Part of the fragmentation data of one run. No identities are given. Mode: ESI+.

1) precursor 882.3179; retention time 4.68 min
HIGH: [206.0813]
MID: [882.3177 178.0863 160.0758 132.0809 105.0340]
LOW: [864.3067]

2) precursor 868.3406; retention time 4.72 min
HIGH: [206.0811]
MID: [868.3354 850.3234 178.0862 160.0756 105.0339]
LOW: [132.0807]

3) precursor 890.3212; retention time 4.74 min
HIGH: [890.3179 206.0812]
MID: [178.0862 160.0759 105.0338]
LOW: [132.0809]

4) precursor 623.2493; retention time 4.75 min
HIGH: [623.2507]
MID: [608.2212 563.2299]
LOW: [608.3120 605.2427 579.2265 489.2341 377.4525 311.1728 195.8372 143.9196 79.0352]

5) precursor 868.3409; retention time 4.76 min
HIGH: [206.0816 178.0867]
MID: [868.3339 850.3287 160.0761 132.0812 105.0342]
LOW: [188.0712]

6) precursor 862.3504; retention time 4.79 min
HIGH: [206.0812]
MID: [862.3498 844.3378 178.0863 160.0757 132.0808]
LOW: [188.0701]

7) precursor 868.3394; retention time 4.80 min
HIGH: [206.0813]
MID: [868.3390 850.3267 178.0864 160.0758]
LOW: [188.0712 132.0808 105.0339]

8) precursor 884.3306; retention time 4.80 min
HIGH: [884.3297 206.0816]
MID: [178.0867 160.0757]
LOW: [132.0812]

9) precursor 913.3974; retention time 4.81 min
HIGH: [206.0815]
MID: [868.3386 850.3289 178.0865 160.0761]
LOW: [188.0713 132.0811 105.0340]

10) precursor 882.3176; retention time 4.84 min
HIGH: [206.0815]
MID: [882.3187 178.0865 160.0759]
LOW: [864.3076 188.0707 132.0810 105.0341]

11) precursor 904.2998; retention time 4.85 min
HIGH: [904.3011 206.0816]
MID: [178.0864 160.0761 105.0341]
LOW: [132.0811]

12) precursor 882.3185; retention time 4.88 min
HIGH: [206.0815]
MID: [882.3187 864.3071 178.0866 160.0760]
LOW: [132.0811 105.0341]

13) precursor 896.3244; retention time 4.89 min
HIGH: [206.0815]
MID: [896.3201 878.3131 178.0865 160.0760 132.0811 105.0341]
LOW: [188.0708]

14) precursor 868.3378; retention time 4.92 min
HIGH: [206.0816]
MID: [868.3401 178.0866 160.0760]
LOW: [850.3274 132.0812 105.0341]

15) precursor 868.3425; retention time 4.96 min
HIGH: [206.0816]
MID: [868.3384 178.0866 160.0761]
LOW: [850.3297 132.0810 105.0341]

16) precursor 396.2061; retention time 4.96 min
HIGH: [337.1676 189.0060]
MID: [203.0211 174.9902 170.9953 157.0161 143.0003]
LOW: [335.1528 229.0370 215.0211 199.0268 185.0114 181.0521 171.0317 169.0163 167.0369 155.0005 153.0212 131.0005]

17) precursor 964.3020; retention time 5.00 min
HIGH: [105.0340]
MID: [964.3037 936.3066 194.0813 176.0708]
LOW: [946.2890 204.0657 158.0599 148.0756 134.0601 95.0497]

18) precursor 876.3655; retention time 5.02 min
HIGH: [206.0814]
MID: [876.3630 858.3538 178.0864 160.0759 132.0811]
LOW: [188.0704]

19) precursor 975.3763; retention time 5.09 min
HIGH: [206.0814]
MID: [930.3174 912.3063 178.0864 160.0758 105.0340]
LOW: [188.0707 132.0810]

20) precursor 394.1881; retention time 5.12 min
HIGH: [371.1737 189.0062]
MID: [353.1647 213.0425 174.9907 173.0116 170.9954 167.0374 145.0164 143.0006 131.0008]
LOW: [389.1907 353.2046 215.0576 199.0272 187.0268 169.0531 157.0164 153.0218 116.9854]

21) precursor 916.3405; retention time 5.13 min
HIGH: [206.0814]
MID: [916.3388 898.3287 178.0865 160.0758 132.0810 105.0340]

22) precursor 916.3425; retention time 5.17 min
HIGH: [206.0822]
MID: [916.3412 178.0869 160.0767 105.0344]
LOW: [898.3259 188.0718 132.0816]

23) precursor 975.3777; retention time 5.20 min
HIGH: [206.0815]
MID: [930.3188 912.3093 178.0865 160.0760 105.0342]
LOW: [188.0710 132.0811]

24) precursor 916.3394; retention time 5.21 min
HIGH: [206.0815]
MID: [916.3398 178.0866 160.0758]
LOW: [898.3276 132.0805 105.0339]

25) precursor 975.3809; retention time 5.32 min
HIGH: [206.0818]
MID: [930.3386 912.3333 178.0869 160.0762 105.0342]
LOW: [188.0713 132.0812]

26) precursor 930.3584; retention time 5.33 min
HIGH: [206.0818 178.0868]
MID: [930.3480 912.3375 160.0762 132.0813 105.0342]
LOW: [188.0714]

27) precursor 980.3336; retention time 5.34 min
HIGH: [980.3340 206.0818]
MID: [178.0869 160.0762 105.0343]
LOW: [631.5947 144.0809 132.0816 129.0705]

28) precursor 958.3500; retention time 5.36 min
HIGH: [206.0814 178.0865]
MID: [958.3490 940.3385 160.0759 132.0810 105.0340]
LOW: [188.0707]

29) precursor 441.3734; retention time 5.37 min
HIGH: [217.1588 95.0863]
MID: [423.3210 405.3154 303.2322 231.1740 215.1426 207.1747 201.1636 189.1636 175.1484 161.1324 149.0964 147.1169 137.1328 135.1172 133.1013 123.1170 123.0808 121.1016 119.0859 109.1021 107.0860 93.0706 81.0707 69.0707]
LOW: [187.1482 163.1112]

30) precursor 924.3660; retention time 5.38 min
HIGH: [206.0816 178.0866]
MID: [924.3652 906.3550 160.0760 132.0812 105.0342]

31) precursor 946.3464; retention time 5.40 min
HIGH: [946.3474 206.0815]
MID: [178.0865 160.0760 132.0807 105.0341]
LOW: [188.0715]

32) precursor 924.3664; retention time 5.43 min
HIGH: [206.0816]
MID: [924.3648 906.3542 178.0865 160.0760 132.0810 105.0341]
LOW: [188.0707]

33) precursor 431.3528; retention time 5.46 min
HIGH: [431.3566 135.1172 95.0862 81.0708]
MID: [413.3455 385.3484 367.3365 275.2739 227.1815 163.1484 149.1330 133.1016 121.1015 109.1020 107.0861 97.1018 93.0706 85.1020 83.0865 71.0865 69.0708 67.0552 57.0708]
LOW: [213.1661 177.1645 173.1337 119.0861 79.0551]

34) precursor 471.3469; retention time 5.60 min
HIGH: [471.3517 453.3367]
MID: [435.3249 425.3420 377.4670 313.2171 301.2162 217.1597 135.1177 121.1022 121.0653 109.1016 107.0862 95.0863 81.0705]
LOW: [443.3539 385.2742 199.1493 189.1638 177.1274 173.1499 149.1325 119.0861 69.0711 67.0551]

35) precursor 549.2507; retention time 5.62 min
HIGH: [549.2505]
MID: [521.2557 421.2394]
LOW: [503.2410 493.2618 461.1972 449.2781 447.2157 434.2502 433.1985 420.2322 405.2076 307.0038 200.7814 149.9010 114.9857]

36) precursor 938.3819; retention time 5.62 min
HIGH: [206.0815]
MID: [938.3804 920.3693 178.0865 160.0760 132.0810 105.0340]
LOW: [188.0706]

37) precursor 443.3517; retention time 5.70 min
HIGH: [443.3506 207.1741]
MID: [201.1634 121.1013 119.0855 107.0858 95.0860]
LOW: [237.1854 219.1740 191.1796 189.1638 175.1479 161.1326 159.1169 149.1320 147.1170 145.1012 135.1171 133.1012 123.1168 123.0804 111.0804 109.1017 105.0701 97.0652 93.0703 81.0706 69.0707]

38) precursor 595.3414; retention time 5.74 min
HIGH: [510.3234 467.2834 294.0757]
MID: [595.3414 465.2709 449.2346 280.0968 262.0860 245.0470]
LOW: [494.2915 487.3096 451.2505 263.0967 261.0792 245.0843 91.9787 79.1152 62.9697]

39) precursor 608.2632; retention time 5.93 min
HIGH: [608.2615]
MID: [549.2500 548.2393 521.2533 503.2446 475.2122]
LOW: [605.4426 542.2739 477.2265 460.2224 395.0018 337.2755 305.9437 182.1563 151.1523 91.9790]

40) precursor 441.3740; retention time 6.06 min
HIGH: [137.1331 95.0864 81.0709]
MID: [217.1964 149.1331 135.1173 123.1176 121.1017 109.1020 107.0864 69.0710]
LOW: [423.3619 303.2296 191.1803 189.1646 187.1491 175.1491 161.1337 159.1177 151.1495 147.1176 145.1019 119.0864 113.0603 93.0705 83.0863 67.0553 57.0710]

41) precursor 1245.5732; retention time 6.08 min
HIGH: [609.2725]
MID: [591.2631 531.2393]
LOW: [559.2361 550.2587 515.2465 503.2432 485.2331]

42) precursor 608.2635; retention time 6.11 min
HIGH: [608.2560]
MID: [549.2485 503.2445]
LOW: [590.2503 548.2422 543.8469 541.0535 472.0392 387.7647 369.9471 262.1917 207.8331 63.0071]

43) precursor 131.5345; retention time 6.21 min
HIGH: [88.0056]
MID: [115.9653 97.0108]
LOW: [116.9733 79.0002]

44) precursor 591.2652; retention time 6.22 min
HIGH: [591.2610]
MID: [531.2426 503.2461 459.2175]
LOW: [559.2312 553.1440 524.5288 487.2496 485.2328 457.2400 81.0706]

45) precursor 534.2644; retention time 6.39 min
HIGH: [534.2645]
MID: [461.2353 447.2179 433.2408]
LOW: [519.2408 462.2439 446.2097 419.2232 418.2148]

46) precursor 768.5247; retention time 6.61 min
HIGH: [768.5217]
MID: [203.0524 201.0371]
LOW: [743.5518 683.3871 554.3295 528.2136 404.3145 390.2955 320.2556 221.0792 185.0411 103.8636 83.0508 79.0571 59.9285]

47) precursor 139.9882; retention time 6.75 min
HIGH: [116.9725]
MID: [99.0561 74.0975 57.9359]
LOW: [139.9881 57.0458]

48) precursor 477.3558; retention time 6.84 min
HIGH: [477.3553]
MID: [221.1156]
LOW: [395.4130 184.1469 143.0715 119.0993]

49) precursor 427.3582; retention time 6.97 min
HIGH: [427.3555]
MID: [409.3448 381.3529 173.1326 161.1327 159.1168 147.1166 145.1013 135.1172 133.1016 123.1173 121.1014 119.0857 109.1017 107.0859 105.0707 95.0861 93.0704 81.0707 71.0863 69.0708 57.0708]
LOW: [241.1945 199.1487 157.1016 131.0860 97.1016 83.0862]

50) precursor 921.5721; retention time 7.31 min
HIGH: [921.5741]
MID: [609.2698 507.2394]
LOW: [861.5518 836.9598 728.3615 567.2581 521.2610 494.2290 493.2218 435.2197 407.8692 385.9914 377.4213 372.9131 221.1170 126.0584 94.0703]

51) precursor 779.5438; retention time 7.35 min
HIGH: [779.5445]
MID: [318.1805 147.0421]
LOW: [761.5308 259.1677]

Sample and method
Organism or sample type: Carissa bispinosa
MS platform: Q Exactive
Extract: ethyl acetate (100%)
Material: leaves
Method: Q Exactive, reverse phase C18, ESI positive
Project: sdiv ecometabolomics toydataset
Keywords: ecometabolomics
MassIVE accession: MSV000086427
